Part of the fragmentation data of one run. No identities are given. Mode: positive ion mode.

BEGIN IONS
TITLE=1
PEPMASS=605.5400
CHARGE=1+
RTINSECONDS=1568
135.0453 9
247.2000 19
248.2004 18
265.2267 100
266.2136 89
267.2051 22
321.2414 22
322.2486 26
530.5391 26
531.5219 15
END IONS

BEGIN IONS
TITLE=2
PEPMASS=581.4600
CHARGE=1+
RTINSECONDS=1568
162.7951 4
235.0328 4
241.8710 5
270.2789 98
271.2826 35
337.1973 7
362.0039 5
562.4482 5
563.4448 6
581.4607 100
END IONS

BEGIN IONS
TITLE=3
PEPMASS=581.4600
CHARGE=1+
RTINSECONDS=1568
270.2762 100
271.2643 26
337.1864 7
525.3629 3
562.4980 21
563.4927 13
END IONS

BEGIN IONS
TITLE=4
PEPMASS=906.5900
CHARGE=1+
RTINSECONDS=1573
463.3763 11
627.6012 22
645.5555 21
759.6149 12
777.7562 15
845.5798 15
870.7382 18
888.6354 100
889.6664 83
891.5355 20
END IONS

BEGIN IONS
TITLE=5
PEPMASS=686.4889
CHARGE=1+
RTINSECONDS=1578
175.0976 9
193.1299 8
211.1229 4
228.1508 100
228.8137 6
347.1777 6
403.2338 16
459.3051 29
613.4348 6
669.4965 52
END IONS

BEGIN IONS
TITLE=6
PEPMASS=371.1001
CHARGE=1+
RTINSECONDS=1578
128.9790 10
146.9962 10
241.1149 12
259.1428 37
315.1544 3
355.0713 100
END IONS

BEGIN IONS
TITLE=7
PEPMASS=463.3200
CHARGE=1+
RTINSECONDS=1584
290.1581 19
337.1414 13
389.3006 15
390.1748 22
407.2172 94
425.3736 14
435.4310 13
445.3124 100
446.1985 35
448.3725 17
END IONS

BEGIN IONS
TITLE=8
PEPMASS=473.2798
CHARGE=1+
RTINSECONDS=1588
185.1535 2
211.0517 4
305.0933 9
327.2290 3
361.1559 50
373.2705 4
417.2182 100
427.3176 13
435.2811 3
473.2824 6
END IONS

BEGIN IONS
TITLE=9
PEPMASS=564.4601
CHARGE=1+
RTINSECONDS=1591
270.2401 100
321.1685 21
546.4540 45
END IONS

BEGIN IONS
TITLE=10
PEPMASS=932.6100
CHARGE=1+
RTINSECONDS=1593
286.9063 87
627.6263 40
747.4684 26
785.5388 21
859.5197 20
876.5485 26
896.7007 25
903.7486 26
914.5935 100
915.6456 24
END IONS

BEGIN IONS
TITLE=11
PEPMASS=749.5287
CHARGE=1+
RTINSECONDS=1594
184.0164 58
184.9748 10
550.5940 12
564.5389 38
577.5493 13
651.5651 15
713.5368 9
719.5020 25
731.5593 100
732.6573 10
END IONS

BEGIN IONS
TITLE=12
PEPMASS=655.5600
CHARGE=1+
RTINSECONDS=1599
145.0430 31
171.0517 33
185.0793 33
201.0920 36
213.0700 32
267.1853 34
341.2670 80
342.2700 100
369.2501 65
370.2483 94
END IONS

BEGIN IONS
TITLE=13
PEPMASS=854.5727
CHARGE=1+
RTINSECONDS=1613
183.9716 44
259.0945 18
544.3274 92
628.6401 18
655.5868 68
794.6036 16
796.6229 14
818.6870 14
836.6163 100
837.6825 33
END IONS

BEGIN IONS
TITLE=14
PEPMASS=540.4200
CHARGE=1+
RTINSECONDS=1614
270.2736 90
271.2642 26
288.2647 15
316.2762 9
340.3307 25
358.2390 10
484.3783 22
521.4890 64
522.4580 100
523.4210 19
END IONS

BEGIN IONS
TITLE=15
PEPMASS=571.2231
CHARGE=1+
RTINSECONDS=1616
197.1193 16
311.2713 8
312.2598 2
339.9506 11
514.3665 8
515.3351 17
552.4612 8
554.0441 100
554.9223 3
563.0414 3
END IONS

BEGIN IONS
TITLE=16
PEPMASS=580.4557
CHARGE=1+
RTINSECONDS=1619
270.2429 100
281.0663 2
337.1584 9
547.4571 3
562.4622 29
END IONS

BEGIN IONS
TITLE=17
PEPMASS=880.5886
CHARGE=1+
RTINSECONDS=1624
183.9854 18
552.2974 9
570.4188 86
621.5801 8
793.4451 23
794.5000 8
844.6069 13
845.5400 9
862.6302 100
863.5812 13
END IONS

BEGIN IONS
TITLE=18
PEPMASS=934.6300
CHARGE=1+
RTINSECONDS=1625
283.1267 12
605.6348 11
652.6475 16
673.5024 11
674.5192 100
692.5456 10
878.5296 12
898.5765 14
905.6931 16
916.6241 66
END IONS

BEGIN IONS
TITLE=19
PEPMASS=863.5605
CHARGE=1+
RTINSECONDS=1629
510.4754 35
511.5168 32
603.5494 28
649.5626 14
652.5622 61
678.5651 100
819.6390 18
834.5748 14
845.6460 90
863.5515 15
END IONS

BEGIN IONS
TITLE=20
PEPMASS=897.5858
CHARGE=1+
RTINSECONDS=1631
188.0286 4
203.0552 10
259.1223 100
260.1096 6
283.0403 3
637.5598 28
639.4532 14
679.4532 5
837.5994 3
879.5924 5
END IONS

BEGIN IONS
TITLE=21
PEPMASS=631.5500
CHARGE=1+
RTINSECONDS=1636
163.1091 17
267.2523 23
268.2595 18
289.2305 23
290.2531 24
342.3110 18
345.2943 70
346.2830 100
347.2820 18
556.5673 23
END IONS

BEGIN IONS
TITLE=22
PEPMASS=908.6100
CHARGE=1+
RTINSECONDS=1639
628.5657 15
635.1256 17
648.5134 58
650.5370 73
712.6757 22
873.5783 20
879.6406 100
890.5765 89
891.6238 21
898.1654 17
END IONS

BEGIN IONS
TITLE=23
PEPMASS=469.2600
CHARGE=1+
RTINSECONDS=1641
399.1664 47
413.2565 5
433.2674 100
434.1592 2
451.3165 4
469.2596 17
END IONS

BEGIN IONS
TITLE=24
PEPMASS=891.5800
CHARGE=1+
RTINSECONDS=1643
629.6176 21
630.5775 41
631.5692 100
649.9368 5
706.7001 6
855.6576 6
856.6502 6
862.6863 14
873.6301 50
874.6545 10
END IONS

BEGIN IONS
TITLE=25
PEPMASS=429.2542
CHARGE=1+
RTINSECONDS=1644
261.0674 5
298.3104 3
317.1298 65
328.2323 4
373.1921 100
429.2546 53
END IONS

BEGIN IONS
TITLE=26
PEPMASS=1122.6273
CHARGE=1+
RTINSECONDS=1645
289.1324 9
573.3445 16
741.4907 7
759.5016 9
857.4720 100
873.4941 5
909.5227 7
989.5705 12
1007.5810 7
1105.7756 17
END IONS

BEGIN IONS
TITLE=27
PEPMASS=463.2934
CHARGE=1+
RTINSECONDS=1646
327.2287 4
363.2054 42
397.3066 1
409.3066 2
427.3176 43
433.2834 4
445.2831 2
463.2938 100
END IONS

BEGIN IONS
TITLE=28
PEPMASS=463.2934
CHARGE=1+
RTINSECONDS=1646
196.9402 3
363.2050 69
407.2567 8
427.3177 100
433.2602 8
445.3284 14
446.1735 3
463.2918 39
END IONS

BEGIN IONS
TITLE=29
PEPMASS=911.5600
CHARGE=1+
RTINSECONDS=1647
282.9765 44
627.3431 2
629.5994 23
650.6436 3
651.5941 100
669.5996 5
END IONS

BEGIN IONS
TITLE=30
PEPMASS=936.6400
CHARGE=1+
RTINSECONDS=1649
676.5421 29
694.3837 25
695.3566 27
732.4243 13
733.4438 27
750.4362 56
751.4088 100
807.5200 25
845.5731 13
901.7075 19
END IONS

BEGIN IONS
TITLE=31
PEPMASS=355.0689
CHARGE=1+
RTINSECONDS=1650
266.9786 100
267.9604 3
268.9444 5
284.9773 16
297.1733 4
298.2883 3
299.1531 14
336.3218 5
337.2651 12
339.0505 8
END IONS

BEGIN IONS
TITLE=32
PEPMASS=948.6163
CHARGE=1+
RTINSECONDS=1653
527.2864 11
545.3871 10
763.5068 20
801.4849 26
819.4612 100
857.6299 15
875.6216 29
913.6283 19
930.7632 12
931.7476 21
END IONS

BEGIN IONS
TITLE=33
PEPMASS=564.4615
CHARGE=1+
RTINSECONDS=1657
249.0924 3
270.2533 100
321.1694 27
332.2957 3
382.2622 4
398.1562 5
458.2047 11
508.3726 4
546.4853 66
547.4439 8
END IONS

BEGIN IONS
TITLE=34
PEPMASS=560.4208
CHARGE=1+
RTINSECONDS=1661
251.1002 8
304.3336 7
417.2325 8
500.5039 18
504.3658 75
514.3589 8
522.4160 8
524.3860 10
542.4800 100
543.4750 44
END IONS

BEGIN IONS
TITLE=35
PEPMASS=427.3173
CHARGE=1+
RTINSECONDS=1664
315.1600 2
327.2094 100
345.2076 7
353.2799 2
371.2448 15
381.3636 3
397.2931 16
408.3040 2
409.2916 26
410.2781 2
END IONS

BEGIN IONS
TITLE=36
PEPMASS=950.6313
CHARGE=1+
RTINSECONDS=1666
543.3940 4
597.2513 8
653.2806 29
691.3553 10
709.3367 90
747.4454 21
765.4028 100
803.5162 7
821.5071 14
859.6169 6
END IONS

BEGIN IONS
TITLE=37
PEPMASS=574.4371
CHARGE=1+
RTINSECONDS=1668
270.2407 12
288.2489 46
304.2453 16
319.0470 65
375.2501 32
500.4716 16
518.3022 70
539.4470 13
556.4258 100
557.4192 36
END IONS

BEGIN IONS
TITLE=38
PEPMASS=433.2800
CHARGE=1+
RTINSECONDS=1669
265.0622 1
315.2284 2
321.1247 6
327.2286 5
363.2053 29
376.1739 1
377.1870 9
377.2592 1
397.3069 32
433.2832 100
END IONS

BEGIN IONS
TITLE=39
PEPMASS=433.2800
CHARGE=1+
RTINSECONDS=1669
321.0085 3
351.2726 2
363.1957 64
364.1896 3
376.2074 4
377.1986 100
397.3099 38
398.3184 2
415.3308 8
416.2692 3
END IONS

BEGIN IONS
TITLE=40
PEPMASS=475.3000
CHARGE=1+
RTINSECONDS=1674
160.8687 2
251.0461 9
306.1329 8
307.1091 50
361.1926 11
362.1954 57
363.1705 100
418.2570 14
419.2263 47
419.2691 39
END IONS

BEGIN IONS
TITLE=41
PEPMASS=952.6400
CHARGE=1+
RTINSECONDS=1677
654.4382 16
655.3384 18
709.4084 12
710.3851 39
711.3675 69
749.4796 20
766.4131 48
767.4140 100
805.5893 12
823.5496 13
END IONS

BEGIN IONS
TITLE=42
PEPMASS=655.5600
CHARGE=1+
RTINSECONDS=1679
203.1233 28
215.1140 20
267.2060 26
297.2245 25
315.2215 20
341.2839 92
371.2778 100
581.3865 22
599.4193 24
637.4911 20
END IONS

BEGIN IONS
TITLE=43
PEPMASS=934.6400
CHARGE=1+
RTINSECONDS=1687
527.3426 8
693.2977 36
731.4056 30
748.7846 11
749.4193 100
787.4899 13
805.3884 26
843.5323 8
861.5256 7
899.6008 17
END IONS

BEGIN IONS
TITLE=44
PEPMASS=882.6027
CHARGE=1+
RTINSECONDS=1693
183.9921 16
544.3292 37
572.4895 13
622.5279 22
627.5574 38
683.6259 8
795.6525 14
846.5875 12
864.5758 100
865.6088 12
END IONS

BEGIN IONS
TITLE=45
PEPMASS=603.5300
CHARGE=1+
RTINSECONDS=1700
247.2018 18
263.2053 37
265.2149 100
267.2174 17
319.2454 38
321.2704 21
339.2693 13
341.2838 86
529.5164 27
547.5538 13
END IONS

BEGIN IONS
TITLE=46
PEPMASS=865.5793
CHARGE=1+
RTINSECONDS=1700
473.4996 10
491.5288 16
605.5767 18
652.5601 14
654.5880 49
679.7169 9
680.5980 69
829.5825 13
847.5932 100
848.5627 11
END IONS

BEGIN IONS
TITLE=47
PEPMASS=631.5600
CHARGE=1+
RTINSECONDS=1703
265.2108 4
271.1960 7
272.2008 8
293.2379 5
341.2772 69
342.2798 100
343.2869 36
345.2624 7
346.2439 10
613.4985 6
END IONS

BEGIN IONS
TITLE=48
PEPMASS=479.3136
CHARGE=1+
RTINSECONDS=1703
293.1075 4
409.2569 2
423.2446 67
424.2193 4
433.3018 3
443.3659 3
460.7625 3
461.3900 11
462.3477 2
479.3184 100
END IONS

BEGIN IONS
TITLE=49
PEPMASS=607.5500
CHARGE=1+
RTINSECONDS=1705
184.0143 11
265.2035 48
266.2113 50
267.2113 27
268.2206 19
322.2515 13
532.5286 14
551.3555 13
589.4728 67
607.5540 100
END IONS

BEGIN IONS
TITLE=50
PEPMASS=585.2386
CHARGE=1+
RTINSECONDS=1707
211.1290 23
339.9533 16
566.8532 3
568.1609 100
END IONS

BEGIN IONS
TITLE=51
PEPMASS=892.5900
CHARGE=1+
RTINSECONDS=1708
501.1990 33
557.2180 39
651.2813 28
689.3741 28
707.3237 87
745.4312 52
763.3615 100
801.5137 26
819.4658 50
857.5826 16
END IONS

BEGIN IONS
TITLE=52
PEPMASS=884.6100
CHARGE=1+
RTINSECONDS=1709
184.0298 15
282.9547 9
508.4180 10
624.5563 17
627.7052 10
628.6986 13
629.5924 9
848.6172 14
866.6250 100
867.6425 16
END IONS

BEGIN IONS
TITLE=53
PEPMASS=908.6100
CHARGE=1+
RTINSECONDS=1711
570.4075 19
648.5828 48
649.5803 14
650.4919 20
767.5193 13
873.6183 21
879.7251 47
890.5813 100
891.5322 26
908.6003 72
END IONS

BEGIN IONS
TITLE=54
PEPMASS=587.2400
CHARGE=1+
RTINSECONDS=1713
211.1500 18
340.0262 3
342.0218 12
568.5715 2
569.5978 16
570.2221 100
END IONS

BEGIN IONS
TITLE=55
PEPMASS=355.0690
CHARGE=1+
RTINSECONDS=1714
266.9543 100
269.0406 4
284.9320 17
297.2349 4
298.1693 13
299.1333 33
327.2296 3
336.3455 6
337.2328 15
338.8905 12
END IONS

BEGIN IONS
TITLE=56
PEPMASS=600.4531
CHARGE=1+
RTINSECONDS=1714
203.0769 6
269.1978 7
270.2411 8
313.2483 100
314.2324 61
316.3701 8
543.3839 21
544.3804 100
582.3720 40
583.4271 29
END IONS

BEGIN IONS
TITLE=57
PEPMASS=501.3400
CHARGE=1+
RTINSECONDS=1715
443.3338 13
444.3029 100
445.2626 93
445.9366 4
END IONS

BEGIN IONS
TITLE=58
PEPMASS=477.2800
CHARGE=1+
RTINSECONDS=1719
211.0195 6
279.1887 6
341.3135 9
365.1573 10
420.2369 21
421.2464 100
458.7248 7
459.3886 34
460.3620 18
462.3192 7
END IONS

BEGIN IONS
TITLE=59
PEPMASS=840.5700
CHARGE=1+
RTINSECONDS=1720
184.0140 3
627.5571 4
629.6089 4
641.5779 3
653.6188 7
654.6227 11
655.5940 100
656.2194 4
804.6176 3
822.6331 15
END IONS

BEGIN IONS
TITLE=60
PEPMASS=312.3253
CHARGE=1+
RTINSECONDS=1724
135.0662 5
220.2350 3
238.2317 5
242.2326 9
255.1844 4
256.1007 20
276.3000 8
284.2475 9
294.1910 100
295.2100 22
END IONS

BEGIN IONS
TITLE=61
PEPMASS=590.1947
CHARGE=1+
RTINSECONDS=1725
270.2646 7
288.2295 10
442.2831 9
449.3715 8
520.1287 7
530.3938 9
534.3149 8
571.5319 17
572.5131 42
573.4253 100
END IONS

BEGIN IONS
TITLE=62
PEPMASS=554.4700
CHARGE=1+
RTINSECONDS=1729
98.9469 5
190.8289 5
195.1376 6
213.0783 4
299.3152 11
300.3148 6
464.5584 5
535.4582 6
536.4568 16
554.4684 100
END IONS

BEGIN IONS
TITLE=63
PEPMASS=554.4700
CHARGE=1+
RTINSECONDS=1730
195.0854 3
281.1611 3
282.1566 3
298.2823 22
299.2911 29
300.2993 12
498.4085 14
534.4951 3
535.5026 79
536.4984 100
END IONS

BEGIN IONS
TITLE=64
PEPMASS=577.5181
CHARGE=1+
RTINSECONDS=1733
135.0142 10
237.1373 17
239.1625 55
247.1797 25
265.1876 100
321.2313 32
341.2649 10
503.4762 19
521.3492 12
559.4474 17
END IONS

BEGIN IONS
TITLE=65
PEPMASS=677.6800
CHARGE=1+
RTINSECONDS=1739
183.9779 17
322.2689 4
338.3004 51
339.2829 100
340.2725 56
603.4307 5
617.5175 5
621.3435 15
659.4299 7
660.4260 6
END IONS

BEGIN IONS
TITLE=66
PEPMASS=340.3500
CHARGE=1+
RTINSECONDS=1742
213.1830 2
227.1885 3
241.2066 3
255.2459 4
269.2509 3
283.2644 3
304.3000 54
305.3026 10
322.3084 100
323.2987 21
END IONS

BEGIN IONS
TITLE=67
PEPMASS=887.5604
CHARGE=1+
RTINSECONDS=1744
264.9431 3
282.9859 91
341.3506 4
343.1988 3
603.2626 4
605.5858 48
627.5719 100
645.6740 7
869.6036 6
END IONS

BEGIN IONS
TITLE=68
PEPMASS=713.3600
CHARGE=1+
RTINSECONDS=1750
184.0141 3
375.2154 3
577.5140 6
578.4666 46
579.4797 100
650.3041 6
657.3240 13
678.4167 4
695.6306 24
696.3613 71
END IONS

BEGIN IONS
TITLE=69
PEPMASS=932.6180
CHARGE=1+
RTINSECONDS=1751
286.9863 31
525.2692 41
635.2870 31
691.3391 35
747.4094 40
785.4730 25
806.4896 18
897.6293 20
914.6248 100
915.5284 21
END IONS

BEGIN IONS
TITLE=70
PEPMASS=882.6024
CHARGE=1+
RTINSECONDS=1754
184.0491 25
544.4764 74
622.5345 96
627.6578 22
683.5873 30
701.5370 23
810.4534 23
863.9980 33
864.7155 100
865.5928 31
END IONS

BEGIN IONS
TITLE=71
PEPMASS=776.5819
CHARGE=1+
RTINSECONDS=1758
184.0090 86
577.5448 41
591.5354 100
592.1516 5
757.9672 3
758.5955 75
759.3538 3
END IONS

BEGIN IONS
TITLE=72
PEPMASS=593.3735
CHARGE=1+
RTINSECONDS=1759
298.2834 27
299.2365 13
519.4517 15
536.3538 12
537.3428 100
547.4851 34
574.5369 20
575.4930 83
576.4148 15
585.1541 22
END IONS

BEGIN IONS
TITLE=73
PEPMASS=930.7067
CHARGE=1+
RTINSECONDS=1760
287.0162 27
299.0147 19
670.6268 18
760.6865 15
870.8124 19
874.4902 15
894.6765 21
895.6638 20
912.7496 100
913.7429 36
END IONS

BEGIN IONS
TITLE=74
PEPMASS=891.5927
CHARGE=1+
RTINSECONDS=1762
298.3223 10
507.3290 7
539.4127 6
607.3547 7
631.6243 47
705.5989 12
706.6218 100
862.6726 7
873.7593 40
874.6462 12
END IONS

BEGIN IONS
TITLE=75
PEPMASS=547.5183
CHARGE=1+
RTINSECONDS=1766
209.2085 2
210.1387 100
227.1712 36
512.5314 4
513.4918 2
529.5909 4
530.5007 86
531.1630 3
547.5170 3
END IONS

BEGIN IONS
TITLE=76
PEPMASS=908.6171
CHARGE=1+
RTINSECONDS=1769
255.2393 20
282.9963 19
570.4636 17
647.5980 22
648.5202 100
650.6264 29
873.1014 17
879.5764 18
890.6619 63
891.7040 24
END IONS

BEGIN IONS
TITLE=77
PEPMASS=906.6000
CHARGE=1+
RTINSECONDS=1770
624.5847 8
646.6246 23
734.5570 11
776.4587 9
821.7043 9
862.5952 14
870.9113 16
888.7084 100
889.6913 26
894.8505 10
END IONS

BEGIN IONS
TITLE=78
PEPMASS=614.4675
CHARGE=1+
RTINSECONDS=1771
269.2274 21
270.2020 12
327.2877 71
328.3416 31
513.3559 21
557.4158 17
558.3666 38
579.3888 21
596.2792 93
597.3829 100
END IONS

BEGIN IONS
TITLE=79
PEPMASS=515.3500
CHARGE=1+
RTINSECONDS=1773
457.3785 13
458.3306 100
459.2653 66
459.9515 3
END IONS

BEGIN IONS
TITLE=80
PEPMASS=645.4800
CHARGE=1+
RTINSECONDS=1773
132.0716 80
133.0964 23
341.2705 25
342.2827 14
359.3282 23
360.2664 21
475.2946 20
589.4338 37
627.5106 100
628.4725 38
END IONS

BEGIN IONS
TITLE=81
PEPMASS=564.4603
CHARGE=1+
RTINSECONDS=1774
221.0822 2
254.2595 2
265.1380 9
270.2780 100
316.3073 6
332.3246 5
423.3967 4
508.4265 24
546.4647 27
END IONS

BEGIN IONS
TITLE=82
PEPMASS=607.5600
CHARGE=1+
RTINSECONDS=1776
248.2246 21
265.2262 95
266.2301 100
267.2292 60
268.2368 44
321.2499 21
322.2642 28
532.5555 28
551.3672 67
589.4641 32
END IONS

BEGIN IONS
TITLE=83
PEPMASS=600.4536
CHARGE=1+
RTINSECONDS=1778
269.2574 9
270.2582 9
271.2830 7
313.2699 100
314.3306 57
513.4116 20
544.3358 15
581.8342 10
582.6196 28
583.4954 21
END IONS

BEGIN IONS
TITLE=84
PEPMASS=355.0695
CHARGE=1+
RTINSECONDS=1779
243.1894 6
266.9598 100
284.9645 15
298.1738 4
299.1467 29
327.3247 4
336.3655 4
337.2645 18
338.3462 4
339.1057 12
END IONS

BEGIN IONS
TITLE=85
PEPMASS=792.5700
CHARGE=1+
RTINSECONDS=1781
184.0392 4
605.6165 13
606.6337 19
607.5934 100
608.2937 4
774.6175 6
END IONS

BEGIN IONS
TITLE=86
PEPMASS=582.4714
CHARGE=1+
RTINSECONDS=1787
298.2654 68
316.3049 56
342.2925 4
354.2623 4
372.2933 100
373.3094 62
456.3241 5
526.3032 7
564.4792 61
565.4725 6
END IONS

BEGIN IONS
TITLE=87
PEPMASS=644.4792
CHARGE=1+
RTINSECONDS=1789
132.1087 100
285.2783 35
303.1834 23
341.2953 55
355.2796 42
359.2531 60
360.2766 22
609.3795 28
626.5116 73
627.4083 72
END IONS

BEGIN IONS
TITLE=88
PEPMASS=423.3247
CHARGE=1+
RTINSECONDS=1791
311.1597 5
339.2418 5
353.2350 3
367.2604 100
395.2711 10
404.3969 3
405.3427 29
406.3315 5
407.3630 3
408.3134 46
END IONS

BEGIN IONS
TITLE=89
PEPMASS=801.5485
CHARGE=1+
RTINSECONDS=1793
184.0051 22
203.0815 7
219.0993 100
580.4068 8
620.4314 8
621.5342 7
728.3764 10
782.6556 11
783.6550 21
784.5154 31
END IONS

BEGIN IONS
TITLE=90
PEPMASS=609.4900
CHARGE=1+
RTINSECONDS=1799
298.3148 100
299.2880 28
337.2130 6
371.0804 3
553.3678 7
590.5327 19
591.5389 14
END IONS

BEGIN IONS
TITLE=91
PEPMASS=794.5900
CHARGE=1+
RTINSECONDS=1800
183.9869 100
408.2582 26
436.2968 25
523.4503 27
607.5781 54
608.6012 28
609.5544 95
653.5829 34
776.5589 73
777.5746 18
END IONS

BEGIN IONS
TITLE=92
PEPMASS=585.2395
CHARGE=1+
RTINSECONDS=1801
211.1074 29
270.2187 27
298.2539 20
339.9633 22
373.3119 13
374.2619 17
529.3414 54
566.4534 34
567.5610 64
568.2439 100
END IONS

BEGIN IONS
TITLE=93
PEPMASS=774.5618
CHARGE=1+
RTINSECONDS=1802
184.0199 100
385.2529 5
390.2493 8
520.4467 6
522.4437 8
575.5157 7
589.5901 73
756.5785 48
757.5334 6
774.5540 6
END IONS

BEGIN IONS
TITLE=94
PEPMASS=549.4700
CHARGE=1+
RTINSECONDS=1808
219.1502 20
220.1429 14
270.2367 100
271.2453 92
305.1741 9
306.1690 9
492.4413 4
493.3495 45
531.4649 9
532.4801 4
END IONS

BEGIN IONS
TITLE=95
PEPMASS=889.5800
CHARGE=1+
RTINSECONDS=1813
282.9762 22
505.2773 20
606.5824 5
607.5997 10
627.6298 7
628.6176 17
629.5714 100
871.5734 23
872.6235 6
889.5706 9
END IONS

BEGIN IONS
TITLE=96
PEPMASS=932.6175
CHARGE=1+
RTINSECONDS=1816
287.0046 57
298.3203 19
659.6694 17
668.4798 31
672.5332 30
834.0579 24
841.4823 17
896.7454 39
897.7476 21
914.6969 100
END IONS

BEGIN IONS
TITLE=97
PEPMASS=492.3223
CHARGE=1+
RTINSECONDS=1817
233.1481 7
270.2377 20
286.2509 21
288.3257 4
435.2494 6
436.2527 38
456.4519 3
474.3878 30
475.3038 100
476.0788 4
END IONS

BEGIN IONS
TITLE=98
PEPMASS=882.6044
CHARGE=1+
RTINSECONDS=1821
184.0421 11
621.5159 12
622.5428 46
623.5933 12
683.6113 9
697.4711 12
784.6234 12
795.6132 17
864.5754 100
865.7067 17
END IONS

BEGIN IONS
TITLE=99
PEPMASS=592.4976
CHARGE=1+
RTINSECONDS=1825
265.1669 3
298.2933 100
299.2953 4
321.1872 19
574.5066 40
575.4680 4
END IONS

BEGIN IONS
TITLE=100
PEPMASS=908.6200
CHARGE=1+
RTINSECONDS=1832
283.0787 16
626.3496 12
647.5515 20
648.5439 100
649.7811 10
650.6302 18
723.5821 8
872.7039 13
879.7083 10
890.5359 45
END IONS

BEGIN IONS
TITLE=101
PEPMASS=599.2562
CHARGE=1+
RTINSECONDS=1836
203.1925 3
225.1683 32
269.1811 4
313.2458 54
339.9270 17
543.3309 8
580.6615 4
582.1385 100
END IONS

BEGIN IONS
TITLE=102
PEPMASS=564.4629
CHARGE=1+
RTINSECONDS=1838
221.0633 2
265.1122 11
270.2391 100
270.8459 6
321.1795 4
332.2989 3
508.4109 55
528.3407 14
546.4454 25
547.4083 3
END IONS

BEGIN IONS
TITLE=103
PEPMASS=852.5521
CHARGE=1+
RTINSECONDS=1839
184.0179 71
551.5219 3
578.5670 4
579.5741 3
652.5958 3
653.5922 100
667.5912 10
816.6987 3
833.6166 5
834.6457 37
END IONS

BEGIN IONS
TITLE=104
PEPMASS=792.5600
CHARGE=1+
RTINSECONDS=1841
184.0214 3
605.6118 13
606.6232 19
607.5860 100
608.2501 3
774.5926 3
END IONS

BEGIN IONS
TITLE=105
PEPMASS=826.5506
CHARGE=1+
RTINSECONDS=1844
95.0854 2
102.0548 5
132.1381 11
184.0730 100
185.0767 4
203.1785 3
222.0132 7
341.3042 18
605.5469 2
627.5333 11
END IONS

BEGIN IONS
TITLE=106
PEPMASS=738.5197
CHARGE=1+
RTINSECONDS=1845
132.1379 43
155.0098 2
184.0729 100
185.0764 13
186.0774 6
218.1024 4
END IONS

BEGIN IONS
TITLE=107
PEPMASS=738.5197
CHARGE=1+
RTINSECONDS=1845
184.0108 100
185.0298 13
218.0592 9
364.2886 34
375.2264 86
378.2933 14
597.4971 52
682.3751 13
720.5120 91
721.5434 13
END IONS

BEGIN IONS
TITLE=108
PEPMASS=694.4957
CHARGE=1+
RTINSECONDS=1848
184.0180 27
185.0303 6
337.2947 12
514.4591 5
582.3225 5
607.4023 100
637.4792 5
638.3932 37
676.4910 30
677.5746 9
END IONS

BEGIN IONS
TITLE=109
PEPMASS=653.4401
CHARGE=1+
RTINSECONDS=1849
199.0643 8
259.0184 9
341.2742 19
369.2375 10
515.3299 29
517.3558 25
533.3470 66
597.3350 40
625.3810 9
635.3974 100
END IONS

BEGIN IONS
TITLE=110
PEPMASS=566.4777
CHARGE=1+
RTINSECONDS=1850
270.3043 6
271.2508 5
295.1387 14
298.2725 91
316.3773 16
356.2162 7
510.3923 11
530.3813 4
548.4799 100
549.4820 12
END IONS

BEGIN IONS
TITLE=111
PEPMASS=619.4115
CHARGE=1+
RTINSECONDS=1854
145.0436 86
279.2028 13
341.2994 7
363.1593 32
419.2184 72
475.2883 71
531.3604 37
545.4681 8
563.3547 100
601.5323 20
END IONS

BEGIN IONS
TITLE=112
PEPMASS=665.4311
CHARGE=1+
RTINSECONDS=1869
443.2969 6
499.3499 4
553.3596 5
591.4131 12
609.3851 55
610.0939 2
647.4642 100
648.0809 5
END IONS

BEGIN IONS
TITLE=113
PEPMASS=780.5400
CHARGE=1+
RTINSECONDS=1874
184.0434 100
185.0123 19
186.0224 6
593.4376 9
621.4777 11
622.5555 8
639.5677 8
650.4820 9
666.4808 5
762.5607 10
END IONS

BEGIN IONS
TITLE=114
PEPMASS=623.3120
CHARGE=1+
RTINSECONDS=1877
267.2278 22
321.9886 11
357.0152 3
511.2666 10
567.3491 100
568.0068 4
604.6943 2
606.2061 41
END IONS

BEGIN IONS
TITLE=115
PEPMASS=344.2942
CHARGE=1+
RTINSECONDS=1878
258.1928 12
270.3330 17
288.2729 100
289.1148 9
298.2707 66
325.3335 16
326.2102 63
327.2072 31
329.2800 66
330.2852 33
END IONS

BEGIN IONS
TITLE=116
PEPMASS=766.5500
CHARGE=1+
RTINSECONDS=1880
183.9934 100
184.9756 24
186.0165 7
364.2271 10
403.2195 14
406.2236 31
625.5369 75
668.6109 7
748.5516 33
749.5687 15
END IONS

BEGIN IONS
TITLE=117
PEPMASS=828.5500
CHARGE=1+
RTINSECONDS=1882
184.0289 51
508.5092 3
627.5689 5
628.5873 9
629.5887 100
643.6146 20
726.5588 3
809.6224 3
810.6374 18
END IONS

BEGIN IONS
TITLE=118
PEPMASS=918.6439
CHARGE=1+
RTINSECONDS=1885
399.1194 11
455.2172 12
511.3187 23
565.1777 100
567.3817 5
621.1852 98
622.1708 3
623.4311 7
677.2621 66
733.3242 17
END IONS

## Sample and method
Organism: Homo sapiens
Mass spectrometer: LTQ Orbitrap Velos
Preparation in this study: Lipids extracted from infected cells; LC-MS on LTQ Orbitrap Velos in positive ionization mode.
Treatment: icSARS-CoV delta ORF6 mutant infection
Dose: MOI 5
Strain: 2B4
Method: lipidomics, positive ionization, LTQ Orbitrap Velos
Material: cells
Time: 12 h post-infection
Study: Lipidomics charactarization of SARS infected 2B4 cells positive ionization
